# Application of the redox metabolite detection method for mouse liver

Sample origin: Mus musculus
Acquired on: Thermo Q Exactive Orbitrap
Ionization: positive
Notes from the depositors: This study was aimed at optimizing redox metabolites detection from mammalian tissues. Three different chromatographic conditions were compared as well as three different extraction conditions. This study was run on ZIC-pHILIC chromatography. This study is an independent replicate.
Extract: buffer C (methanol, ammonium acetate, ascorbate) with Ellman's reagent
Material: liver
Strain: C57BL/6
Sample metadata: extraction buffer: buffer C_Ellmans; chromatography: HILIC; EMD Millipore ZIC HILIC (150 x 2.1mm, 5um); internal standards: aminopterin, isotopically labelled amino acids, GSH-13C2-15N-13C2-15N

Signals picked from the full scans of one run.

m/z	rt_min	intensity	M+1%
206.055	12.11	3.7e4	-
185.117	12.11	3.0e4	-
485.970	12.11	2.7e4	-
181.991	12.11	2.5e4	-
109.101	12.11	2.5e4	-
679.899	12.15	1.2e5	-
476.935	12.15	9.9e4	-
322.034	12.15	9.7e4	24
309.165	12.15	9.7e4	-
362.985	12.15	7.2e4	-
384.967	12.15	6.2e4	-
425.287	12.15	5.7e4	-
442.959	12.15	5.0e4	-
480.915	12.15	4.3e4	-
484.975	12.15	4.1e4	-
115.112	12.15	3.6e4	-
417.978	12.15	3.3e4	-
501.947	12.15	3.1e4	-
139.075	12.15	2.6e4	-
464.941	12.18	2.8e5	24
499.951	12.18	2.7e5	-
284.991	12.18	2.3e5	-
278.974	12.18	1.4e5	-
640.045	12.18	1.3e5	-
259.939	12.18	1.3e5	-
345.050	12.18	1.1e5	27
304.023	12.18	8.9e4	-
398.934	12.18	8.2e4	-
458.922	12.18	8.2e4	-
376.951	12.18	5.8e4	-
338.012	12.18	5.6e4	-
220.925	12.18	5.5e4	-
217.107	12.18	3.4e4	-
327.078	12.18	3.3e4	-
526.431	12.18	3.0e4	-
250.188	12.18	3.0e4	-
650.047	12.18	2.8e4	-
606.084	12.22	1.3e5	23
361.027	12.22	6.8e4	-
578.883	12.22	5.4e4	-
364.121	12.22	5.1e4	-
662.028	12.22	4.6e4	-
673.882	12.22	4.2e4	-
149.060	12.22	4.2e4	-
321.997	12.22	3.9e4	-
287.221	12.22	3.5e4	-
680.901	12.22	3.3e4	-
316.188	12.22	3.3e4	-
126.022	12.22	3.0e4	-
758.221	12.22	2.8e4	-
140.118	12.22	2.7e4	-
486.063	12.26	1.8e5	20
375.223	12.26	1.1e5	-
483.973	12.26	1.1e5	-
508.046	12.26	6.4e4	-
628.066	12.26	6.4e4	-
206.152	12.26	4.3e4	-
221.139	12.26	2.6e4	-
129.102	12.26	2.4e4	-
142.948	12.29	2.1e5	-
188.116	12.29	5.5e4	-
663.922	12.29	4.7e4	-
353.003	12.29	4.2e4	-
147.113	12.29	4.1e4	-
363.924	12.33	9.0e4	-
685.916	12.33	5.3e4	-
123.117	12.33	2.9e4	-
251.047	12.37	2.7e4	-
266.966	12.40	5.5e4	-
261.121	12.40	3.9e4	-
295.951	12.40	3.0e4	-
177.113	12.40	2.6e4	-
139.018	12.44	1.7e5	-
318.967	12.44	1.1e5	-
283.957	12.44	1.0e5	-
302.989	12.44	5.0e4	-
476.394	12.44	3.5e4	-
127.075	12.44	3.3e4	-
664.462	12.44	3.2e4	-
141.139	12.44	2.9e4	-
521.381	12.44	2.8e4	-
140.082	12.44	2.7e4	-
244.191	12.44	2.5e4	-
122.060	12.44	2.5e4	-
226.180	12.47	5.1e4	-
258.110	12.47	5.1e4	-
384.939	12.47	4.3e4	-
627.200	12.47	3.9e4	-
415.042	12.47	3.7e4	-
349.929	12.47	3.3e4	-
240.142	12.47	3.2e4	-
685.203	12.47	3.1e4	-
332.999	12.47	3.0e4	-
280.105	12.47	2.8e4	-
225.196	12.47	2.7e4	-
117.102	12.47	2.6e4	-
169.086	12.47	2.5e4	-
214.180	12.51	3.3e4	-
185.117	12.51	2.8e4	-
262.907	12.51	2.6e4	-
